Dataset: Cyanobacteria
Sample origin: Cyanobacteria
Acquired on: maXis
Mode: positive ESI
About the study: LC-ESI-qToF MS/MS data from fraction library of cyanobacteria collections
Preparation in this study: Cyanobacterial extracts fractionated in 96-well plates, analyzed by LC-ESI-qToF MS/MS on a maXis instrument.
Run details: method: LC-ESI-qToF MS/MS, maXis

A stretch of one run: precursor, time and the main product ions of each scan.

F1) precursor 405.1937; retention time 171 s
- 139.0452:7
- 149.0216:6
- 161.0843:5
- 163.1056:6
- 167.1064:5
- 171.1184:7
- 172.0361:6
- 175.1120:5
- 177.0930:6
- 178.0983:7
- 187.1089:6
- 191.1038:9
- 208.1266:9
- 209.1165:100
- 210.1195:21
- 211.1145:6
- 217.0539:7
- 217.1038:5
- 219.1042:8
- 227.1056:6
- 227.2826:6
- 267.1385:7
- 283.1158:9
- 316.1830:7
- 335.1717:6
- 343.1147:6
- 349.2212:6
- 359.1400:7
- 365.0750:6
- 366.1673:8
- 383.0901:6
- 387.1766:8
- 389.1092:7
- 389.1943:8
- 397.1284:8
- 405.1915:22

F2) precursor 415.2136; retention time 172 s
- 85.0938:4
- 133.1040:5
- 139.0053:5
- 159.1174:6
- 186.0584:5
- 195.0366:4
- 197.1312:6
- 198.9644:6
- 201.0870:9
- 203.1044:5
- 214.1343:5
- 216.1838:5
- 219.0979:100
- 220.1036:12
- 222.1454:11
- 223.0950:6
- 224.0176:4
- 237.1089:11
- 248.1402:5
- 257.0179:5
- 260.0904:5
- 262.0424:5
- 279.1843:5
- 283.1258:5
- 304.0558:6
- 315.1291:5
- 319.1522:8
- 334.8109:5
- 343.1699:5
- 352.1657:5
- 355.1340:6
- 359.1475:5
- 375.1493:5
- 399.1853:6
- 413.1864:6
- 415.2112:8

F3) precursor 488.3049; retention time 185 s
- 134.0657:5
- 159.0848:6
- 175.0304:6
- 180.0667:6
- 190.0626:5
- 198.1008:5
- 208.1133:5
- 226.1528:5
- 241.1223:5
- 246.1303:5
- 261.1123:6
- 268.1447:5
- 276.1795:5
- 277.1032:5
- 278.1213:5
- 289.1425:5
- 295.1230:5
- 310.1179:6
- 313.0199:5
- 344.7463:5
- 355.2655:5
- 360.1819:5
- 389.1250:5
- 391.0945:6
- 395.2429:5
- 409.3060:6
- 413.2697:14
- 414.2703:9
- 421.8762:7
- 431.2901:6
- 452.2816:5
- 458.1761:5
- 470.2809:20
- 485.2111:6
- 485.2521:6
- 488.3001:100

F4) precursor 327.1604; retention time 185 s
- 105.8573:66
- 139.0289:59
- 149.1455:82
- 150.0682:65
- 158.0747:51
- 171.0013:72
- 179.9332:54
- 180.1193:57
- 183.1325:53
- 193.0543:65
- 195.0367:51
- 206.2454:63
- 207.1009:51
- 208.1449:72
- 219.0202:78
- 227.1026:51
- 227.8922:57
- 230.9220:73
- 235.9732:72
- 243.0920:61
- 253.0575:57
- 253.0797:72
- 256.0999:72
- 259.0707:100
- 265.0768:63
- 273.1125:70
- 275.0725:52
- 285.2903:52
- 286.1111:63
- 287.1592:51
- 291.0782:52
- 293.2079:54
- 308.2001:59
- 311.1607:54
- 325.1217:61
- 325.2689:52

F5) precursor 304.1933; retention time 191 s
- 66.9902:5
- 95.0898:4
- 107.0866:4
- 109.0679:7
- 121.0652:5
- 121.1045:5
- 145.0326:5
- 155.0868:4
- 162.1028:4
- 162.9748:4
- 167.0040:4
- 171.1121:4
- 173.0970:6
- 191.0687:4
- 195.1049:5
- 197.1303:6
- 199.8363:5
- 203.1532:4
- 208.0850:4
- 212.1386:4
- 213.1661:5
- 214.1320:6
- 224.0997:4
- 224.1284:9
- 229.1263:4
- 235.1367:4
- 244.0959:4
- 246.0028:4
- 247.1329:4
- 265.1062:8
- 267.0643:5
- 276.1174:4
- 285.1906:7
- 295.1578:4
- 302.1777:6
- 304.1895:100

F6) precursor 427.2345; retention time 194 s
- 109.0990:40
- 135.0030:40
- 139.0758:37
- 159.1175:100
- 174.1572:41
- 177.0506:55
- 181.9385:37
- 201.0589:41
- 207.1783:41
- 236.0539:42
- 243.0499:38
- 255.1770:40
- 260.1451:48
- 261.1155:56
- 265.1098:71
- 282.0720:37
- 288.9221:45
- 292.1217:39
- 300.9092:47
- 331.1442:39
- 343.1111:40
- 344.1958:38
- 344.2475:39
- 352.1360:37
- 363.1230:40
- 366.2093:37
- 369.9968:38
- 376.6715:42
- 385.2125:39
- 388.1828:39
- 389.1710:39
- 389.7023:52
- 391.1952:43
- 402.4731:39
- 425.1670:67
- 425.2278:44

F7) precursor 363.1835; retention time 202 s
- 121.1022:19
- 161.1350:17
- 163.0386:31
- 165.0549:59
- 175.1174:17
- 179.0668:14
- 193.0788:15
- 197.1002:17
- 199.0735:35
- 200.0764:16
- 203.0650:15
- 205.0850:92
- 206.0850:30
- 207.1001:46
- 208.1034:19
- 229.0566:14
- 243.0999:16
- 245.1151:39
- 251.1267:19
- 259.1363:33
- 260.1400:14
- 263.1296:17
- 275.0831:15
- 299.1234:16
- 314.1302:14
- 315.1181:75
- 316.1251:16
- 317.1350:100
- 319.1505:22
- 320.1574:19
- 322.0320:14
- 327.1567:16
- 332.2190:21
- 347.1692:14
- 361.1911:23
- 361.2389:23

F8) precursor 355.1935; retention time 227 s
- 73.9078:8
- 107.1000:6
- 109.0700:6
- 123.0839:8
- 125.1060:8
- 137.0646:6
- 140.1107:5
- 150.9059:6
- 163.1322:8
- 203.1376:6
- 212.0717:6
- 213.1339:7
- 217.8849:6
- 227.0579:6
- 232.1518:7
- 234.1425:6
- 236.1692:6
- 239.0532:6
- 255.1105:7
- 256.9003:7
- 259.1296:11
- 273.1484:8
- 285.1780:6
- 290.0878:6
- 295.1634:8
- 297.1334:6
- 301.0991:6
- 325.7972:6
- 329.1721:6
- 335.2232:6
- 339.1448:7
- 341.1986:8
- 353.2182:7
- 353.2691:12
- 353.6695:8
- 355.1885:100

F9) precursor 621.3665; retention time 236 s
- 121.0299:6
- 121.0628:7
- 136.0875:6
- 159.0040:7
- 163.8803:6
- 169.1583:6
- 171.0245:6
- 180.1495:6
- 191.0875:6
- 197.0963:6
- 227.0876:6
- 231.0944:6
- 240.1442:6
- 249.1874:8
- 271.1689:22
- 281.7612:7
- 283.1193:7
- 291.2005:6
- 294.1732:7
- 296.1874:6
- 305.1675:7
- 307.1736:7
- 315.1528:20
- 316.1645:7
- 329.1754:7
- 330.1511:9
- 333.1656:100
- 334.1732:18
- 346.1483:9
- 358.1864:6
- 387.1878:6
- 427.2281:6
- 428.1543:7
- 467.3215:7
- 522.7719:7
- 619.2459:6

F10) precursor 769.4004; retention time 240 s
- 80.9162:5
- 141.0192:5
- 175.0648:6
- 181.0109:5
- 192.0105:5
- 214.9305:6
- 267.1613:5
- 299.1512:5
- 305.1400:6
- 313.0554:6
- 341.2263:8
- 355.1955:22
- 355.2557:6
- 356.1405:5
- 361.0667:5
- 384.1783:7
- 407.1992:5
- 433.1857:5
- 437.1927:100
- 437.3688:5
- 438.1962:45
- 439.1971:9
- 442.3098:5
- 456.5207:7
- 457.1886:6
- 476.1104:6
- 479.0813:7
- 510.1165:6
- 533.0712:6
- 552.7388:5
- 581.8394:5
- 688.3613:5
- 710.0180:5
- 756.4604:5
- 767.1068:5
- 767.3961:5

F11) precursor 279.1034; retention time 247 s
- 91.1087:4
- 111.0412:4
- 117.0344:5
- 121.0628:4
- 131.0651:5
- 133.1018:4
- 140.9695:4
- 149.0192:3
- 160.0252:4
- 179.9585:4
- 182.1534:3
- 185.0987:4
- 190.0791:4
- 194.9148:4
- 195.9134:4
- 200.0217:4
- 209.0879:4
- 220.0584:4
- 220.1174:4
- 235.2034:4
- 237.0538:3
- 238.2873:5
- 238.9391:4
- 239.0591:4
- 243.2069:4
- 247.0336:5
- 247.8978:6
- 249.1089:4
- 249.8981:4
- 251.1361:4
- 254.9259:4
- 255.0912:3
- 261.1606:4
- 277.1779:11
- 277.2090:4
- 279.0998:100

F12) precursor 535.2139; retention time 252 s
- 148.8566:5
- 161.0138:6
- 183.2297:5
- 189.1255:5
- 218.2023:6
- 234.0085:6
- 246.1274:5
- 259.1287:5
- 267.0933:6
- 278.2087:39
- 279.0981:100
- 279.1449:7
- 279.1948:6
- 279.2181:7
- 280.1046:12
- 280.1834:5
- 280.2167:5
- 281.1100:7
- 294.9558:5
- 297.1030:5
- 303.1545:7
- 322.1358:5
- 325.1580:6
- 327.0558:5
- 337.1866:8
- 356.1368:8
- 385.1700:6
- 421.0631:7
- 428.8140:6
- 428.9212:8
- 438.2004:7
- 456.1934:5
- 485.2044:5
- 514.8749:7
- 520.2452:6
- 533.2551:6

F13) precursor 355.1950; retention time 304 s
- 91.1201:3
- 121.8613:3
- 127.1086:3
- 143.0020:3
- 146.0288:3
- 149.0556:5
- 181.2037:3
- 183.9901:3
- 212.0802:3
- 220.0082:3
- 220.9313:3
- 240.1035:3
- 241.1409:3
- 261.1829:3
- 269.9208:3
- 277.1397:3
- 277.1828:3
- 278.9053:3
- 279.1147:3
- 279.1921:4
- 280.0199:3
- 289.1087:3
- 299.1682:3
- 301.1407:3
- 303.0607:4
- 312.8811:3
- 325.1790:15
- 326.1802:4
- 327.9019:3
- 331.9874:4
- 334.9132:3
- 352.9135:3
- 353.2276:4
- 353.2699:4
- 353.3001:3
- 355.1916:100

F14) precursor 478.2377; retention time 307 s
- 124.0838:3
- 137.1343:4
- 202.0838:3
- 203.1017:4
- 267.9296:4
- 279.8300:4
- 289.1830:4
- 294.9759:3
- 317.0330:4
- 320.0917:3
- 327.6531:3
- 342.8935:4
- 354.9503:3
- 356.8616:4
- 365.1625:5
- 371.2581:4
- 379.1113:3
- 382.8487:3
- 383.4681:5
- 385.1811:3
- 389.8712:3
- 391.8387:3
- 402.2693:3
- 411.1119:4
- 417.3056:4
- 428.1995:6
- 431.1908:3
- 448.2205:3
- 453.1454:4
- 458.2116:5
- 460.2227:11
- 461.2315:4
- 462.1981:3
- 463.1485:4
- 476.2185:16
- 478.2306:100

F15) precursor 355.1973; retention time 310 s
- 149.0567:1
- 261.1844:2
- 262.1893:1
- 292.2023:1
- 325.1813:23
- 326.1841:5
- 327.1790:2
- 328.1720:1
- 355.1931:100

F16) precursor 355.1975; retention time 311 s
- 149.0583:2
- 261.1829:1
- 277.1778:1
- 325.1814:20
- 326.1841:3
- 327.1815:1
- 353.2689:1
- 355.1936:100

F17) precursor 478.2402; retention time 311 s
- 105.0684:6
- 120.0227:7
- 162.9416:6
- 172.8021:6
- 178.0560:8
- 201.1240:6
- 222.9913:7
- 223.1221:5
- 225.9615:8
- 246.1024:6
- 249.0589:6
- 268.8691:6
- 281.1270:6
- 301.0615:6
- 302.0915:7
- 304.0641:7
- 307.1670:7
- 309.2950:7
- 353.1093:5
- 360.1408:6
- 360.2239:8
- 371.2816:8
- 375.0381:8
- 382.9816:6
- 410.9309:5
- 417.0420:7
- 420.3689:6
- 422.6701:6
- 428.1712:7
- 433.9981:6
- 446.2198:8
- 475.3811:8
- 476.2451:5
- 476.3103:6
- 478.2345:100

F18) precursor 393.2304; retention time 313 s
- 47.0069:8
- 89.9573:8
- 135.1211:9
- 137.0576:8
- 149.0236:20
- 159.0699:9
- 165.0853:14
- 189.1720:8
- 201.1578:9
- 205.0866:13
- 206.1227:8
- 206.9665:8
- 217.2184:9
- 223.1264:9
- 235.1318:100
- 235.1760:7
- 236.1326:11
- 251.1331:8
- 262.1201:7
- 280.1167:10
- 288.1654:8
- 289.1758:58
- 315.1542:8
- 331.8643:8
- 343.3879:9
- 347.1814:18
- 347.2234:8
- 348.9613:9
- 349.1807:9
- 359.2103:13
- 373.2421:12
- 374.1695:8
- 385.1347:7
- 391.1756:7
- 391.2457:17
- 393.2274:23

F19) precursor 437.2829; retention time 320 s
- 105.0725:7
- 107.9669:7
- 158.9745:9
- 182.0836:6
- 204.1442:7
- 211.0901:7
- 225.0587:7
- 228.9542:7
- 257.0501:7
- 274.3173:10
- 282.9085:8
- 285.1392:9
- 286.6840:8
- 290.9456:6
- 308.9135:7
- 309.9078:7
- 331.7301:7
- 332.0528:8
- 336.1493:15
- 350.0031:7
- 354.1074:7
- 354.3509:7
- 359.1743:7
- 360.2502:8
- 366.4000:9
- 373.1747:7
- 392.0322:8
- 396.1969:7
- 396.2620:7
- 398.2677:9
- 404.1802:7
- 406.2153:10
- 408.2077:7
- 412.9708:8
- 435.1852:7
- 437.2782:100

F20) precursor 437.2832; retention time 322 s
- 117.0711:5
- 137.0785:5
- 145.0995:5
- 165.1241:6
- 166.9960:5
- 170.0708:5
- 176.0247:6
- 181.0832:5
- 187.1244:5
- 211.0612:5
- 218.8967:5
- 221.0842:5
- 237.1795:5
- 265.0737:8
- 288.9261:5
- 301.1788:6
- 305.1504:6
- 307.1634:6
- 309.8903:6
- 311.0020:6
- 318.1698:9
- 319.1952:6
- 331.1612:5
- 333.1408:6
- 339.2144:6
- 341.9104:5
- 350.8638:6
- 370.8720:6
- 378.0119:5
- 385.9358:6
- 397.2039:5
- 405.8746:6
- 406.2176:16
- 419.2111:6
- 435.2229:9
- 437.2774:100

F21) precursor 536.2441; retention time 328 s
- 117.1595:8
- 142.0399:8
- 181.0834:9
- 196.0948:8
- 224.0628:11
- 261.0592:7
- 308.9069:11
- 318.2415:8
- 327.0957:8
- 329.8083:7
- 330.8864:8
- 337.2527:11
- 344.1159:7
- 351.6551:8
- 362.0782:30
- 363.0810:14
- 394.8713:8
- 398.2603:7
- 417.8190:8
- 420.2270:7
- 422.2150:9
- 422.8654:8
- 430.1838:7
- 441.2476:8
- 444.0240:7
- 451.9143:8
- 456.8061:7
- 458.2244:9
- 467.9509:9
- 486.2096:9
- 501.2905:7
- 520.2366:7
- 521.5585:8
- 526.8082:8
- 534.2288:16
- 536.2388:100

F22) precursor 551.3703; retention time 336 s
- 134.8781:3
- 135.0818:3
- 186.0487:3
- 191.0739:3
- 219.1418:3
- 223.0329:3
- 251.1350:9
- 255.1645:4
- 257.1682:3
- 263.1323:51
- 264.1374:7
- 265.1265:4
- 265.1546:5
- 269.1456:3
- 279.1934:4
- 281.1431:28
- 282.1429:7
- 283.1488:3
- 295.1580:100
- 296.1635:9
- 299.1522:12
- 301.1604:3
- 302.1031:3
- 304.1811:3
- 306.1561:3
- 313.1680:57
- 313.2747:3
- 314.1698:18
- 315.1805:3
- 331.1777:9
- 332.1791:3
- 402.2179:4
- 473.3262:3
- 505.3454:4
- 509.3435:3
- 537.3701:6

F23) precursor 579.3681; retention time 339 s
- 154.0343:7
- 165.9763:6
- 189.1649:8
- 208.9929:8
- 259.0611:6
- 265.1125:7
- 278.0483:7
- 279.1913:6
- 280.1964:7
- 290.2910:6
- 301.1737:100
- 302.1769:22
- 303.1265:6
- 303.1829:9
- 308.1337:7
- 318.7151:8
- 320.1360:14
- 320.2271:6
- 321.1272:14
- 321.1777:13
- 321.2527:8
- 322.1352:9
- 323.8704:6
- 324.1356:7
- 325.1756:15
- 325.2402:6
- 327.0446:6
- 337.0766:6
- 340.1422:8
- 341.1635:6
- 356.1927:6
- 537.3714:14
- 538.3593:9
- 545.1509:8
- 557.3610:10
- 559.2101:7

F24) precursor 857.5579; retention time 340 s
- 71.9868:2
- 203.2040:2
- 257.9380:2
- 263.2201:2
- 264.1380:2
- 266.1150:2
- 276.1996:2
- 276.2426:2
- 295.1617:2
- 300.8715:2
- 301.1748:100
- 301.7105:2
- 302.1775:20
- 303.1795:6
- 313.1750:3
- 319.1383:3
- 324.2791:2
- 343.1019:2
- 465.2352:2
- 551.3627:4
- 573.3450:2
- 574.1876:2
- 574.3424:4
- 575.3632:2
- 576.2164:2
- 579.3593:9
- 580.3676:7
- 581.3671:2
- 587.3585:2
- 588.3664:2
- 599.3067:2
- 600.3084:2
- 782.1634:2
- 852.5508:3
- 853.5240:2
- 855.5272:2

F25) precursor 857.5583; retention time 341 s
- 199.1079:1
- 258.0595:2
- 279.1930:2
- 286.8794:2
- 295.1563:2
- 296.1638:1
- 298.0780:2
- 301.0959:1
- 301.1763:100
- 302.1793:16
- 303.1613:2
- 303.1869:4
- 313.1739:1
- 319.1276:2
- 331.1582:1
- 349.1614:3
- 392.0794:2
- 477.9317:2
- 540.2316:1
- 551.3724:3
- 571.8767:1
- 573.3519:2
- 575.3758:2
- 579.3070:1
- 579.3579:8
- 580.3568:3
- 581.3579:2
- 587.3515:2
- 598.4370:1
- 599.2996:3
- 599.4611:1
- 600.3109:1
- 682.9199:2
- 744.0626:2
- 855.5091:1
- 857.5467:32

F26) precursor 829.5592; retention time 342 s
- 159.0523:2
- 193.0848:1
- 197.0461:2
- 235.1057:1
- 241.0884:1
- 279.2013:2
- 295.1646:2
- 301.1748:37
- 315.2177:2
- 322.1321:2
- 327.1276:1
- 331.1688:1
- 340.0726:1
- 345.1674:1
- 510.1028:1
- 513.1913:2
- 541.3206:2
- 543.6326:2
- 545.2302:2
- 554.2323:1
- 569.3188:2
- 570.3542:2
- 571.2950:1
- 571.3292:3
- 572.1528:1
- 573.3428:100
- 573.9677:2
- 574.3478:33
- 574.8651:1
- 575.3514:5
- 576.3505:2
- 578.3408:2
- 579.3603:26
- 580.3356:1
- 582.9536:1
- 614.3821:2

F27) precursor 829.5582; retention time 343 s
- 222.0409:2
- 229.0594:2
- 295.1508:2
- 301.0611:2
- 301.1755:27
- 301.2303:2
- 302.1672:2
- 347.1006:2
- 360.4085:2
- 410.1963:2
- 413.2738:2
- 439.1836:2
- 476.2184:2
- 480.2272:2
- 483.8762:2
- 551.3600:2
- 563.2745:2
- 569.3354:2
- 571.3124:2
- 572.0618:2
- 573.1668:2
- 573.2709:3
- 573.3425:100
- 573.7245:2
- 574.3465:29
- 574.6716:2
- 575.3470:8
- 576.3391:2
- 577.3452:4
- 578.3326:2
- 579.3641:18
- 591.3495:3
- 720.3594:2
- 825.4294:2
- 827.7126:2
- 829.5547:3

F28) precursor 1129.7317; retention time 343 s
- 237.0781:9
- 247.1617:10
- 264.1960:9
- 279.1013:13
- 280.1996:8
- 283.1259:10
- 301.1761:63
- 456.1969:8
- 524.9948:11
- 573.3371:69
- 573.5577:12
- 574.3376:34
- 576.3783:8
- 579.3548:38
- 579.4550:8
- 580.3531:15
- 610.3082:8
- 637.3205:10
- 687.5981:10
- 700.3288:8
- 845.5061:8
- 847.4822:10
- 851.5259:100
- 852.5241:49
- 853.5261:13
- 854.3391:11
- 857.5504:31
- 858.5470:8
- 863.3745:9
- 866.4946:8
- 870.4832:8
- 879.3791:9
- 964.0340:9
- 1030.4435:10
- 1058.1263:9
- 1067.6458:12

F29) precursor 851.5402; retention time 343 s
- 213.1510:9
- 295.1605:7
- 301.1740:80
- 302.1802:14
- 313.1749:9
- 319.1771:8
- 343.1007:9
- 343.1404:8
- 388.9992:9
- 393.2149:7
- 438.9959:8
- 441.3051:8
- 553.3793:8
- 558.3912:7
- 573.3420:100
- 574.3411:49
- 574.9695:7
- 576.3607:13
- 577.3057:15
- 578.3535:7
- 579.3537:9
- 589.3041:8
- 594.3040:7
- 594.3642:7
- 595.3354:9
- 596.4429:8
- 599.3011:8
- 624.6065:7
- 627.3505:9
- 662.7894:7
- 701.2298:7
- 727.9115:8
- 845.4988:8
- 846.5206:11
- 849.5286:8
- 851.5295:63

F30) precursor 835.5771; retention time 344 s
- 112.1364:1
- 141.9044:1
- 187.2331:1
- 228.9962:1
- 234.2731:1
- 263.1359:1
- 263.1649:2
- 267.9458:1
- 277.3483:1
- 280.2163:1
- 291.0102:1
- 296.1633:1
- 297.1712:1
- 301.1755:100
- 302.1118:1
- 302.1777:14
- 303.1765:5
- 321.1751:1
- 475.0507:1
- 478.2316:1
- 546.4434:2
- 551.3536:2
- 574.3426:3
- 574.7786:2
- 575.3446:3
- 576.3555:1
- 577.3305:4
- 578.6790:1
- 578.8083:1
- 578.9520:1
- 579.3599:54
- 580.3624:25
- 581.3611:3
- 583.7511:1
- 597.3279:1
- 667.2653:1

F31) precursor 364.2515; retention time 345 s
- 109.0678:94
- 129.8361:83
- 134.0058:77
- 207.1124:79
- 221.2262:70
- 259.1541:68
- 265.1676:100
- 277.8028:89
- 280.2068:64
- 281.1902:68
- 283.0222:100
- 295.1573:91
- 301.1718:77
- 344.2144:66
- 362.1603:66
- 362.2313:77
- 362.2702:66

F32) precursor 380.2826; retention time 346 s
- 53.0754:2
- 136.8689:3
- 152.0131:2
- 184.9120:2
- 194.0403:2
- 206.1154:7
- 241.1937:2
- 258.8596:2
- 263.1358:5
- 264.1414:2
- 273.0201:2
- 279.1944:100
- 279.9902:3
- 280.1957:31
- 281.2002:3
- 281.8985:3
- 283.9742:2
- 295.1578:18
- 296.1601:3
- 301.1750:15
- 302.1783:3
- 313.1697:17
- 314.1771:8
- 330.2369:6
- 331.1790:5
- 331.2440:3
- 341.1650:6
- 342.1719:4
- 346.2702:4
- 347.1335:3
- 357.1291:2
- 360.1877:2
- 362.2629:9
- 366.1831:2
- 378.1535:3
- 380.2794:16

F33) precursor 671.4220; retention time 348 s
- 198.0923:9
- 199.0972:30
- 207.1353:8
- 216.1078:10
- 231.0884:14
- 240.1039:9
- 266.8751:8
- 279.1877:7
- 281.1267:8
- 301.1740:24
- 302.1879:7
- 313.1219:8
- 331.1826:7
- 337.1642:7
- 364.1515:11
- 364.2237:9
- 382.1670:7
- 382.2390:8
- 383.2460:8
- 396.2401:29
- 397.2648:7
- 413.1484:7
- 413.2561:7
- 414.2609:100
- 415.2027:11
- 415.2612:49
- 416.1944:9
- 418.1803:8
- 418.2152:13
- 419.2719:7
- 496.8119:9
- 607.3518:7
- 613.2869:10
- 623.8309:7
- 658.2623:7
- 669.3831:12

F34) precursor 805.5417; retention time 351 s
- 65.9531:7
- 131.1730:6
- 199.0683:5
- 199.0964:6
- 201.0982:5
- 226.0060:5
- 234.1177:5
- 241.0966:5
- 264.1280:5
- 270.1528:6
- 281.1379:7
- 295.1573:72
- 296.1656:10
- 309.1755:5
- 313.0478:5
- 313.1702:41
- 314.1727:14
- 331.1761:12
- 332.1855:11
- 398.2592:7
- 414.2589:25
- 415.2601:11
- 419.2350:5
- 423.9471:5
- 433.1726:5
- 453.2470:5
- 529.2812:5
- 538.2343:5
- 548.5022:5
- 551.3617:100
- 552.3643:40
- 552.9204:5
- 553.3678:12
- 555.2630:5
- 559.3792:5
- 665.8005:5

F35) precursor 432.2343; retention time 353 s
- 119.0844:1
- 143.1493:1
- 148.0340:1
- 185.1389:1
- 202.8036:1
- 207.0719:1
- 222.1474:1
- 225.0741:1
- 237.1329:1
- 257.0750:1
- 263.1281:2
- 276.2319:1
- 280.1247:1
- 283.0283:1
- 301.1802:1
- 303.1410:2
- 304.0866:1
- 315.1216:1
- 325.3688:1
- 331.1893:1
- 359.1621:1
- 359.6828:1
- 363.1896:1
- 364.1775:1
- 373.1757:1
- 374.1779:1
- 392.6817:1
- 394.1701:1
- 403.1394:1
- 411.7693:1
- 416.3297:1
- 424.5123:1
- 426.1337:1
- 430.2158:2
- 430.3556:1
- 432.2281:100

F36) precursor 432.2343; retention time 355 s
- 263.1334:1
- 279.1872:1
- 295.1668:1
- 363.1452:1
- 430.2391:1
- 432.2282:100

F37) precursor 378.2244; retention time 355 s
- 111.1183:6
- 122.0544:6
- 132.0839:5
- 163.1113:8
- 165.1267:8
- 191.1091:8
- 215.0349:6
- 237.0072:6
- 249.1177:6
- 250.1586:7
- 257.1228:7
- 263.1324:25
- 265.0827:6
- 275.1908:7
- 279.1922:100
- 280.1964:18
- 281.0127:7
- 281.1446:5
- 281.2062:6
- 282.1616:8
- 287.1518:7
- 291.1557:6
- 295.1554:17
- 298.0875:6
- 301.1718:6
- 302.1770:5
- 307.0753:7
- 308.2591:6
- 313.1600:7
- 314.1647:6
- 326.3100:9
- 331.1819:5
- 341.1627:9
- 362.2629:16
- 375.2450:5
- 378.2218:9

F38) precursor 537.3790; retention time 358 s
- 119.0304:4
- 124.1283:3
- 137.0296:3
- 153.1317:4
- 159.9749:4
- 184.0820:3
- 203.0537:4
- 219.0263:3
- 219.0675:3
- 220.1737:3
- 225.1842:3
- 263.1427:5
- 265.1613:4
- 277.2061:4
- 279.0916:5
- 279.1934:100
- 279.2768:4
- 280.1938:27
- 281.1936:11
- 282.0822:4
- 285.1661:5
- 296.1500:3
- 317.1786:3
- 336.8614:3
- 364.0721:3
- 365.1021:3
- 379.1311:4
- 403.2444:3
- 412.2391:4
- 445.3078:4
- 452.0746:3
- 479.2295:3
- 480.4808:4
- 495.2254:4
- 507.4900:4
- 535.3903:7

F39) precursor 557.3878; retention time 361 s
- 44.9501:8
- 151.1136:4
- 191.0518:4
- 194.0484:5
- 195.9969:7
- 246.0585:5
- 246.0804:7
- 261.1133:7
- 263.1263:5
- 267.1225:6
- 280.0708:5
- 286.9400:5
- 301.1777:100
- 302.1777:31
- 303.1850:9
- 307.0865:4
- 339.0859:8
- 341.0753:8
- 362.0997:5
- 373.1168:5
- 380.0908:5
- 397.8744:4
- 399.1737:6
- 425.0998:5
- 432.3407:5
- 454.1674:6
- 467.2958:7
- 524.3705:5
- 525.3585:6
- 527.6893:5
- 528.4806:4
- 537.3729:7
- 539.2280:5
- 554.2435:13
- 555.2450:11
- 555.3277:7

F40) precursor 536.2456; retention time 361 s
- 111.1165:6
- 128.9553:4
- 137.0994:4
- 147.0769:6
- 155.0067:5
- 161.1299:4
- 162.1041:7
- 193.1263:7
- 205.1549:5
- 227.0667:5
- 246.2927:5
- 248.1548:5
- 260.0360:4
- 263.1360:4
- 279.1934:100
- 280.1924:20
- 281.0300:6
- 281.1969:4
- 282.1924:6
- 296.1840:4
- 315.1046:4
- 315.2035:5
- 366.0380:5
- 374.7950:5
- 402.1817:5
- 406.0990:6
- 408.1070:6
- 415.6567:6
- 464.9152:6
- 465.1212:6
- 471.1201:4
- 473.2567:5
- 473.3130:5
- 490.8101:5
- 502.2580:5
- 536.2385:12
